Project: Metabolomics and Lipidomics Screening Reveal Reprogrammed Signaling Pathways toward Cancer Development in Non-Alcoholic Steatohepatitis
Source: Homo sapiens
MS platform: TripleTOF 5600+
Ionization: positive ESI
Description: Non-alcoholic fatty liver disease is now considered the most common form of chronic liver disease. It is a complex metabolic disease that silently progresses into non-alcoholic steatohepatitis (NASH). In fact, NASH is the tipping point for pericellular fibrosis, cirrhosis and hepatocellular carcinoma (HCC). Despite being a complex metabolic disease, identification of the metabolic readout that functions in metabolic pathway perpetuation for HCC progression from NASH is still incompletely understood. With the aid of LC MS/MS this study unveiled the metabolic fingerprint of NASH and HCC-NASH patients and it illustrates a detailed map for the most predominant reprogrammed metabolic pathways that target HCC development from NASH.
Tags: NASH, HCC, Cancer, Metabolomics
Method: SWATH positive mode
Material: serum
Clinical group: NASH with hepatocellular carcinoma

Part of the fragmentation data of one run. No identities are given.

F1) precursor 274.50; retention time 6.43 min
149.0238 999
261.1328 150
150.0276 131
239.1488 122
265.0358 94
205.0866 92
207.1224 85
253.1277 84
163.0967 76
133.0872 65
165.0751 41
151.0983 35
89.0602 34
121.0292 34
262.1418 33
221.1057 32
263.1405 31
147.0678 31
103.0395 31
119.0750 29
235.1183 28
87.0441 27
120.0811 26
131.0703 26
121.0879 26
195.1212 26
206.0922 25
161.0986 25

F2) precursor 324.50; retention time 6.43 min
307.1128 999
321.0931 917
305.1172 916
319.1070 365
265.0318 302
217.1052 285
301.1375 251
87.0432 240
295.1583 230
163.0961 226
263.1453 218
303.1378 206
133.0855 198
175.0943 185
317.1415 177
309.1265 174
89.0573 170
173.0793 170
247.1329 169
299.1325 166
322.0971 164
319.1438 163
112.8954 163
165.0762 162
305.0562 160
221.1220 160
318.1597 148
321.1469 147

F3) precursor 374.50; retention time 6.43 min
361.1273 999
355.0680 851
267.0013 633
371.1006 549
359.1317 510
149.0234 480
265.0325 453
365.1773 382
356.0742 351
365.1217 343
351.1419 335
337.1480 320
357.0628 313
362.1311 313
369.1739 305
363.1432 303
268.9956 256
249.0627 247
354.2004 224
73.0476 221
372.1035 214
309.1796 195
129.0555 189
239.1478 187
188.0714 183
360.1317 181
131.0717 179
281.0491 178

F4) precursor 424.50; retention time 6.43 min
407.1854 999
421.1692 885
205.0974 869
416.2172 864
188.0714 760
410.2292 632
409.1429 563
227.0805 499
249.0656 483
420.1903 475
385.2069 468
418.2298 406
399.1906 394
404.2197 385
265.0341 373
407.1340 357
405.1515 336
401.2067 335
406.1807 312
415.1909 286
402.2032 262
383.1905 248
408.1581 227
417.2161 221
422.1752 209
413.1422 207
331.1645 204
221.0863 197

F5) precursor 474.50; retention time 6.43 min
467.1896 999
451.2090 798
465.1930 676
341.0169 636
429.0877 464
453.1702 458
445.1221 452
452.2112 357
469.1808 304
468.1902 297
265.0374 266
464.2250 266
443.2136 232
342.0196 230
446.1299 215
249.0609 205
431.0878 195
147.0640 189
343.0121 188
430.0886 185
221.0833 174
459.1743 157
466.1962 156
295.1061 152
447.1205 149
455.1841 128
450.1947 125
369.1263 121

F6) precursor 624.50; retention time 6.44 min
610.1885 999
611.2944 974
611.1893 672
355.0722 668
612.1825 506
613.2115 329
617.4015 279
614.1865 236
356.0722 220
357.0644 219
612.2969 194
221.0859 184
615.2194 176
602.3346 170
614.3539 162
267.0020 156
265.0395 152
281.0101 138
603.2422 137
609.2790 126
616.2762 111
605.2313 110
594.2792 105
601.3745 96
491.1137 95
281.0539 94
600.3821 92
464.2269 88

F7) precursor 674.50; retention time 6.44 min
655.3661 999
670.3383 742
341.0195 645
672.3284 635
265.0384 634
653.3666 630
659.4569 627
671.2879 616
658.4099 596
654.3542 594
429.0943 567
281.0133 516
430.0868 424
659.2354 418
633.2614 395
665.2277 386
655.2528 383
665.3098 370
668.3087 369
355.0707 334
656.3354 297
221.0845 284
667.2387 280
657.2526 261
565.0232 258
531.1329 250
663.2873 244
658.2195 243

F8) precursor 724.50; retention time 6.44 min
281.0129 999
720.3376 719
265.0356 646
722.3815 531
589.3051 481
716.3340 456
702.2701 454
716.8328 434
704.2952 430
707.0837 380
702.3412 379
713.3954 361
590.7630 348
710.4139 336
711.3592 334
717.1961 314
590.3134 305
716.2532 289
533.0974 289
709.2309 288
714.3564 264
243.0587 253
706.3976 240
713.3049 239
702.4386 237
719.3121 217
717.3464 194
721.3903 193

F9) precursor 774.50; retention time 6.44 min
758.2169 999
750.4454 635
766.4362 588
759.2177 552
761.2494 534
759.2892 532
281.0128 525
265.0371 357
769.4044 310
751.4560 291
769.2124 276
760.2028 242
567.0370 209
771.4309 207
763.3796 206
759.4010 171
757.3631 171
503.1165 169
112.8915 160
643.1330 158
583.0071 150
771.3665 138
764.3181 137
763.3077 137
752.4529 136
739.3832 135
565.0383 118
485.0970 110

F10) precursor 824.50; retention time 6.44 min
281.0061 999
243.0537 961
819.3507 799
265.0346 629
818.2242 599
812.4343 597
717.1833 565
804.4131 447
112.8951 410
813.1945 398
810.0483 397
752.1176 383
282.0053 353
633.2861 351
627.0962 350
549.0820 327
283.0027 325
818.4020 300
816.8513 299
817.2712 299
815.2883 299
812.0714 298
805.6209 297
806.3667 297
803.3458 297
803.8983 297
529.2794 241
206.9878 202

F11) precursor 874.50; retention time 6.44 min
281.0107 999
859.8329 838
265.0400 561
680.9525 493
867.2975 487
862.5046 485
853.3300 483
243.0539 445
549.0549 444
867.4187 420
865.3937 417
861.5137 416
112.8976 379
501.0900 370
870.2530 348
868.4208 348
282.0127 339
871.2560 316
700.0526 312
283.0035 280
870.3863 279
867.8134 278
868.2211 278
860.3162 277
665.2503 276
854.8405 276
852.8020 276
804.3588 268

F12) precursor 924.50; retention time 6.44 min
922.0469 999
908.2762 994
281.0166 799
905.1497 597
903.2218 597
915.4184 556
909.2604 554
283.0038 353
917.8726 318
906.2752 316
549.0688 246
910.3047 240
922.3235 239
918.2107 239
914.8502 238
909.0587 237
900.9102 236
859.2188 231
265.0267 171
920.4844 159
917.0599 159
914.2309 159
910.2759 158
902.1017 158
902.4156 158
900.4821 158
869.0952 155
740.9124 143

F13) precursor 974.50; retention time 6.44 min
959.5291 999
958.9998 908
959.1922 836
966.9188 829
959.7828 743
965.4282 662
962.3152 661
957.4522 660
957.3890 626
961.9191 579
954.4228 577
963.0281 500
960.4266 500
953.7060 498
959.4284 495
281.0100 495
243.0543 418
967.0836 417
972.4246 416
970.0128 415
967.0417 414
963.5842 414
960.7893 413
956.8187 412
955.3428 412
952.5163 411
968.7319 376
966.3380 376

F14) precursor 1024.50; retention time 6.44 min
1006.8722 999
1021.4166 872
281.0063 816
1017.2054 803
916.7178 572
1017.8045 536
1016.4443 535
1014.4867 505
1005.1880 466
567.0300 450
1022.4694 403
1019.3189 402
1015.0355 334
1012.4725 334
1003.0578 332
491.1157 279
1013.5333 267
1011.1339 267
1010.4963 267
1003.7468 266
1004.4538 266
1003.2815 266
922.4822 255
834.2872 243
829.6598 242
243.0542 231
688.3986 220
265.0364 206

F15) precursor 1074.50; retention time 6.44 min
1067.8719 999
281.0102 618
1068.2754 551
1064.5386 474
1072.5836 449
1063.2520 447
1068.4548 400
1068.0826 375
1009.8679 242
1057.4636 225
1072.7991 200
1070.3185 199
1061.2728 198
1055.7683 198
1054.1445 198
1021.5972 195
1018.0704 194
738.8994 166
1068.6693 151
1069.2700 149
1066.8976 149
1067.6450 149
1064.7030 149
1052.1234 148
1010.2498 146
1026.2019 146
1017.8676 146
567.0334 109

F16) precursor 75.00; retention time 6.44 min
59.0483 999
61.0333 130
53.0009 114
60.0453 98
72.0794 90
69.0428 80
55.0539 79
73.0637 68
70.0655 63
53.0390 55
60.0833 46
56.0482 38
65.0363 37
58.0627 32
54.0401 30
72.0460 25
62.0096 24

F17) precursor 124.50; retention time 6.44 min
118.0869 999
59.0502 530
58.0666 426
73.0651 309
65.0394 265
91.0571 246
107.0774 224
77.0383 177
115.0557 175
79.0558 171
55.0553 171
108.0813 164
121.0299 161
72.0821 148
122.0969 125
93.0515 124
80.0511 123
59.0712 122
117.0598 117
67.0547 116
103.0575 110
120.0828 100
109.0094 100
89.0577 99
110.0588 92
69.0722 90
81.0709 90
70.0673 84

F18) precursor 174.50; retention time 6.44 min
146.0600 999
124.0504 960
118.0655 925
143.0732 496
115.0539 357
144.0800 328
117.0562 289
142.0647 228
91.0546 210
149.0234 207
119.0674 144
170.0586 134
147.0622 117
162.1108 112
116.0576 109
145.0839 105
135.0436 105
163.0446 96
103.0547 90
120.0789 89
132.0802 81
133.0644 76
77.0388 75
73.0647 72
105.0686 70
69.0701 65
125.0542 65
141.0654 65

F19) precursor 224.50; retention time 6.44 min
146.0591 999
188.0699 945
118.0641 739
144.0793 363
143.0726 335
117.0591 251
115.0546 247
159.0909 232
132.0799 225
147.0623 220
189.0732 203
130.0653 174
170.0594 152
120.0796 143
205.1580 139
142.0647 126
91.0543 117
119.0681 115
149.0236 114
145.0838 82
116.0578 80
205.0948 75
207.1134 75
133.0854 60
136.0751 57
160.0802 56
131.0701 45
128.0559 44

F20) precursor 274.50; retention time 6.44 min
149.0217 999
150.0253 168
261.1288 123
239.1474 94
207.1182 91
133.0848 84
163.0963 81
253.1277 81
205.0852 73
265.0336 56
103.0368 54
87.0430 51
121.0266 50
165.0752 46
221.1041 40
131.0694 39
57.0692 36
119.0731 36
209.1046 34
89.0578 33
121.0836 33
240.1538 32
132.0985 31
195.1205 31
151.0947 29
147.0622 28
229.2145 28
252.1581 28

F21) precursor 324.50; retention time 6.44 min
321.0960 999
307.1145 995
305.1200 826
319.1196 475
263.1473 332
317.1408 322
305.0707 293
301.1440 283
217.1087 263
309.1189 260
265.0344 256
249.0647 244
87.0424 234
300.1393 218
173.0791 211
303.1395 205
207.1211 187
175.0971 184
313.1869 170
191.0070 166
247.1304 157
304.1512 152
197.9280 149
221.1008 143
261.1334 142
313.0874 138
231.0900 138
322.1017 135

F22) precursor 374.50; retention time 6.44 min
355.0685 999
267.0010 827
361.1266 751
371.1029 636
149.0246 623
359.1312 606
365.1785 411
356.0743 366
265.0372 343
357.0692 321
337.1537 297
362.1375 283
369.1704 253
73.0468 246
365.1215 240
175.0989 238
239.1491 219
351.1316 212
281.0138 207
195.1222 202
133.0890 189
249.0640 188
354.1980 175
199.9272 174
261.1345 173
162.0924 173
367.1376 166
187.1082 160

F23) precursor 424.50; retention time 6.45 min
407.1808 999
421.1662 784
188.0718 740
205.0979 722
416.2157 500
409.1333 361
410.2300 321
249.0596 297
265.0373 291
420.1949 290
227.0775 262
331.1698 253
281.0109 250
408.1859 236
221.0852 233
404.2146 230
385.2083 229
405.1446 224
417.2241 223
295.0973 221
149.0242 212
401.2016 189
383.1978 184
207.0355 161
133.0845 154
337.1751 154
406.1740 149
419.1022 142

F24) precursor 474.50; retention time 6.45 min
467.1903 999
465.1926 711
451.2141 666
341.0182 592
445.1182 476
429.0880 468
453.1741 347
443.2119 327
446.1190 298
469.1878 280
452.2155 264
430.0872 245
221.0835 211
207.0321 181
265.0346 175
147.0663 168
466.1927 164
342.0191 160
249.0651 158
468.1947 158
447.1198 153
464.2184 141
369.1206 127
462.1488 125
444.2175 120
281.0529 118
343.0189 116
295.1042 110

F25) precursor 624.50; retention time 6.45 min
610.1834 999
355.0727 713
611.1923 662
611.2905 565
612.1893 545
613.1966 305
612.3012 276
356.0760 194
614.3529 186
221.0863 186
617.4035 181
615.1926 162
617.2469 148
618.4194 138
604.2985 136
614.2262 132
281.0512 129
281.0112 129
615.2734 129
613.2551 114
606.3249 113
605.2828 112
601.3871 108
594.2712 107
357.0658 105
621.2216 104
265.0399 97
616.2567 95

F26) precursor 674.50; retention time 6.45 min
655.3684 999
669.2890 848
429.0936 664
265.0329 634
671.3190 632
341.0224 593
658.4318 588
659.2422 492
281.0157 488
668.3075 434
672.3220 432
660.4527 411
431.0842 365
661.3245 316
670.3248 315
653.3119 310
665.3837 296
654.3505 273
651.2142 271
430.0836 268
249.0579 264
355.0761 259
449.0490 257
491.0561 254
432.0825 252
670.1901 235
657.2571 235
667.4095 235

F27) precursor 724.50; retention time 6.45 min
715.2944 999
701.2548 846
717.2616 772
265.0369 694
714.3787 681
702.3261 678
713.3638 678
704.3027 564
716.8270 540
703.2935 537
717.3612 513
722.4540 512
703.1647 505
281.0089 465
589.2870 441
707.3051 425
705.3234 425
573.0113 354
711.2129 343
710.3690 341
707.3589 340
714.9501 339
713.2481 339
701.3100 336
706.3870 311
719.1629 284
704.3373 281
249.0672 269

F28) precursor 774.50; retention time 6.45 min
758.2244 999
759.2369 753
766.4127 707
281.0035 658
750.4550 652
751.4407 522
760.2194 458
549.0645 333
751.2910 291
265.0330 270
769.1639 263
763.2156 263
768.4330 247
761.4648 246
503.0953 226
772.2787 198
761.2323 197
761.1453 195
767.4131 180
355.0692 179
589.3051 172
765.2731 163
752.4234 162
649.2573 150
755.9049 147
633.2657 135
504.0881 132
771.3783 132

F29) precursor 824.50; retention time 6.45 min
281.0105 999
818.3223 800
803.4744 721
822.2690 532
819.9054 530
567.0402 527
804.2726 498
810.3857 461
822.9451 332
807.2770 329
265.0363 302
820.3624 265
816.9520 265
804.7366 264
808.4411 263
804.5909 262
800.7579 262
795.1967 261
505.1128 260
699.1859 245
243.0538 218
507.0889 208
821.9124 199
821.3942 199
821.4427 199
820.3018 199
817.1579 198
112.8982 198

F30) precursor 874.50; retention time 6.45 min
281.0072 999
265.0369 439
852.7629 350
856.3894 312
855.2987 312
862.5625 296
577.5182 258
871.9033 238
868.0331 238
283.0035 237
865.2731 235
855.7200 234
282.0068 203
863.5665 196
851.4578 195
550.0844 188
867.2225 159
869.4721 157
865.4517 157
863.3756 157
858.3371 156
837.2021 154
792.9283 150
756.8655 147
643.1328 135
616.9873 132
551.0361 125
867.6339 119

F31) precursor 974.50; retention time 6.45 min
281.0057 999
972.6848 890
972.7327 736
967.6125 734
964.5574 733
956.5913 583
952.4202 582
952.5073 582
265.0334 543
800.5980 534
698.9095 499
112.8921 481
968.3203 444
965.2461 440
954.1163 437
914.6022 428
649.2416 422
206.9824 412
565.0508 336
966.3477 293
957.2554 292
249.0504 223
243.0516 221
282.0187 158
916.2515 143
114.8972 51

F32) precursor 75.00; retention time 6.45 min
59.0497 999
69.0454 194
60.0484 127
53.0041 115
70.0654 97
61.0418 91
53.0404 75
67.0540 69
55.0555 59
61.0280 58
58.0684 47
51.0244 40
65.0390 37
60.0794 25
56.0488 24
73.0648 24
72.0436 24
72.0783 24
50.0171 23
58.0304 21
57.0358 21

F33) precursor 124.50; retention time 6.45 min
118.0875 999
58.0655 675
59.0497 453
65.0379 406
73.0649 312
121.0299 275
118.0661 265
91.0543 243
77.0383 222
59.0735 188
72.0808 182
79.0540 165
70.0661 160
122.1011 158
93.0603 148
116.0676 144
120.0468 129
108.0804 125
107.0564 124
109.0119 121
55.0544 121
81.0703 92
117.0597 90
67.0524 87
83.0506 85
84.0474 81
106.0678 71
114.0936 70

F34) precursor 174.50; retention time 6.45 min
146.0611 999
118.0657 905
124.0514 882
143.0732 476
115.0555 457
144.0798 409
117.0579 366
91.0545 262
142.0648 252
162.1131 229
149.0237 217
170.0595 180
116.0607 146
163.0422 140
147.0636 126
135.0454 124
119.0678 118
103.0527 117
96.0563 113
70.0657 110
81.0703 104
69.0446 102
163.1186 102
157.0887 98
77.0389 94
133.0655 92
145.0811 90
127.0537 88

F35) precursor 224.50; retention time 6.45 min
146.0582 999
188.0686 885
118.0632 682
120.0787 350
144.0782 300
207.1113 282
143.0717 243
132.0790 219
189.0727 187
147.0607 184
159.0891 181
115.0528 180
205.1567 168
130.0640 167
170.0581 139
149.0217 120
142.0637 118
119.0665 116
145.0873 100
136.0741 90
205.0960 84
103.0516 81
91.0523 80
131.0485 80
117.0580 70
161.1056 64
133.0809 62
160.0800 59

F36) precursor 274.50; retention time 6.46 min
149.0220 999
150.0265 142
261.1303 136
239.1469 119
207.1185 94
163.0954 85
133.0859 78
253.1268 73
205.0842 67
265.0330 59
89.0585 56
131.0718 50
151.0943 42
221.1062 42
262.1381 40
147.0642 36
103.0374 36
121.0273 35
87.0433 33
59.0551 31
175.0845 30
166.0838 30
57.0692 29
195.1186 28
165.0749 28
235.1154 27
120.0779 26
121.0844 25

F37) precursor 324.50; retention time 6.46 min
321.0939 999
305.1198 766
307.1162 749
265.0389 280
319.1014 266
304.1640 256
163.0968 237
263.1541 224
317.1230 191
322.0995 188
87.0427 173
319.1374 156
301.1456 151
133.0851 146
314.2317 146
207.1242 135
235.1167 130
313.1811 127
209.1002 123
308.1176 123
175.0981 122
249.0613 121
295.1548 119
195.1212 118
279.1610 117
303.1381 114
321.1492 113
173.0803 112

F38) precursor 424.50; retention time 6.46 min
416.2099 999
421.1585 931
205.0957 922
409.1443 913
407.1841 889
188.0701 749
410.2275 610
385.2013 514
265.0312 488
227.0776 462
407.1348 448
417.2131 438
281.0125 405
331.1634 402
249.0632 402
420.1894 397
405.1675 396
221.0826 394
419.1517 383
383.1887 353
418.2269 320
207.0331 284
404.2166 273
411.2298 269
341.0181 264
387.1502 260
133.0854 255
406.1690 254

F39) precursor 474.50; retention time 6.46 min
451.2095 999
467.1904 979
341.0163 756
465.1930 742
445.1216 733
429.0915 503
453.1685 480
443.2063 421
446.1241 336
469.1830 300
221.0844 252
452.2145 249
147.0634 248
430.0915 234
464.2146 223
249.0611 220
468.1903 212
207.0292 209
281.0504 208
342.0153 207
343.0149 201
466.2073 200
447.1248 199
295.1015 180
369.1215 173
462.1511 172
431.0852 172
450.2036 165

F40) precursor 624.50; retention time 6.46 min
610.1817 999
611.1876 692
611.2990 654
355.0678 626
612.1850 457
356.0701 257
612.3063 218
613.2202 206
221.0831 188
619.1777 184
613.2823 172
601.2277 163
617.4008 160
357.0677 145
606.2924 136
610.3472 131
281.0095 129
281.0541 121
265.0367 121
614.1924 114
615.2335 114
469.0513 99
613.1678 95
400.9797 92
615.3575 91
603.2775 90
267.0025 90
295.1026 90

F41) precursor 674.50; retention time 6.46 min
659.2446 999
669.3726 809
655.3638 803
671.3268 745
430.0870 668
659.4156 609
653.3752 584
654.3422 583
429.0865 579
670.3505 570
658.3202 563
660.1520 562
265.0393 552
670.2593 549
672.3476 528
661.3814 520
640.3593 449
281.0076 441
341.0182 439
667.2794 435
657.2234 415
661.4565 390
658.2277 389
655.2776 388
355.0735 383
671.2199 351
658.4006 348
660.2773 346

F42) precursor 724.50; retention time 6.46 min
281.0074 999
716.3301 792
719.2879 760
717.2949 756
716.3820 634
722.3705 601
715.3013 554
712.3394 553
589.2775 543
712.4774 514
705.2657 512
701.2594 474
702.3379 473
705.1509 471
703.3184 432
590.3160 431
716.8773 396
717.2441 396
709.3875 394
283.0061 375
405.0711 360
719.3891 360
706.3939 357
532.9864 341
265.0383 340
249.0593 327
717.3840 317
708.6955 315

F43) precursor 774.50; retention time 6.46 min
758.2184 999
759.2160 597
767.4130 580
281.0126 534
766.4142 513
751.4681 490
761.2097 455
752.4428 416
763.3014 349
758.3833 349
750.4467 348
765.3625 316
768.3390 315
771.5013 281
281.0508 278
265.0369 270
635.2529 255
760.2378 245
429.0931 238
762.2717 209
769.2033 194
651.2488 194
633.2719 192
750.5148 173
415.0406 168
766.6489 140
752.3133 139
750.3137 138

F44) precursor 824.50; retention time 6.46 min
281.0089 999
805.2680 406
355.0698 391
804.4168 383
265.0425 308
808.5054 308
396.9375 285
112.8981 268
809.2845 254
283.0097 242
813.4010 231
566.0349 213
549.0687 210
814.5883 204
812.6709 204
810.3777 204
695.1288 189
282.0122 166
817.1176 153
808.5496 153
803.8179 152
790.6195 151
243.0570 141
666.2620 138
642.6064 136
219.0327 132
206.9775 130
517.7760 122

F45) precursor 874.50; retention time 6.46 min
281.0115 999
861.5224 452
857.1053 448
243.0529 445
112.8947 445
519.9957 399
850.7368 382
843.3796 381
748.3773 362
265.0381 358
863.3010 321
860.9042 321
859.4960 320
862.4326 291
649.2357 279
864.4715 257
802.7252 248
206.9735 238
692.5918 230
664.6991 225
645.1615 222
527.0690 201
867.4346 193
861.1985 192
854.5164 192
853.2573 191
848.8184 191
758.7899 181

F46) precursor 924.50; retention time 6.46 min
922.0027 999
907.2532 982
918.4287 899
908.2595 814
902.4222 715
281.0100 702
922.9948 631
911.8923 493
915.4011 449
910.2638 447
265.0329 414
916.7632 407
206.9792 387
915.2473 359
911.7557 358
908.7391 358
907.4879 357
905.5344 357
914.3859 315
922.4261 270
917.3804 269
906.2588 268
906.3292 268
902.7335 267
903.8286 267
884.2969 264
243.0591 232
112.8935 190

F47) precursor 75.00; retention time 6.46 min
59.0506 999
69.0460 185
53.0030 139
55.0518 94
61.0294 91
58.0310 82
60.0480 70
60.0807 66
72.0807 54
56.0494 51
57.0348 48
53.0375 46
52.0212 46
51.0220 42
70.0642 40
50.0184 34
61.0409 33
65.0365 30

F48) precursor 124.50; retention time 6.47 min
118.0875 999
58.0656 683
59.0506 382
73.0660 355
65.0389 228
59.0737 222
70.0656 200
91.0522 168
117.0587 154
77.0400 139
72.0820 136
108.0846 133
121.0292 129
79.0554 126
81.0674 124
55.0553 124
93.0648 113
116.0669 107
109.0117 104
84.0449 100
83.0510 100
69.0705 94
122.0989 78
115.0518 76
92.0506 71
122.0271 70
121.0916 70
107.0738 66

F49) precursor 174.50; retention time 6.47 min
124.0509 999
146.0609 951
118.0642 908
143.0715 415
144.0804 368
149.0246 359
115.0543 339
117.0604 304
162.1133 285
142.0659 258
170.0629 234
91.0527 181
163.0404 162
135.1021 149
135.0443 140
132.0806 135
145.0830 134
147.0632 134
120.0799 131
119.0671 129
93.0679 127
73.0649 120
125.0540 107
59.0489 105
116.0611 105
123.1162 101
151.1100 97
103.0472 97

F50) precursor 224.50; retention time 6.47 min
146.0595 999
188.0702 944
120.0806 920
118.0658 768
207.1124 657
144.0803 349
143.0738 275
189.0746 268
147.0606 212
161.1060 208
208.1161 204
103.0546 201
115.0551 193
132.0810 193
159.0903 180
117.0596 171
130.0656 163
121.0843 156
142.0655 145
170.0603 142
131.0497 137
205.1584 136
149.0237 124
119.0688 118
91.0552 117
205.0963 108
166.0848 101
145.0825 95

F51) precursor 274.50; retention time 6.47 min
149.0227 999
261.1330 136
150.0253 131
207.1197 106
239.1485 93
205.0876 85
133.0838 82
163.0946 73
253.1299 52
89.0577 49
151.0948 43
265.0335 43
87.0423 42
120.0802 41
121.0275 38
166.0851 34
165.0780 32
103.0376 31
132.1008 30
147.0707 30
131.0701 29
57.0699 26
175.0912 25
201.0478 25
221.1077 25
263.1376 25
59.0526 24
121.0818 23
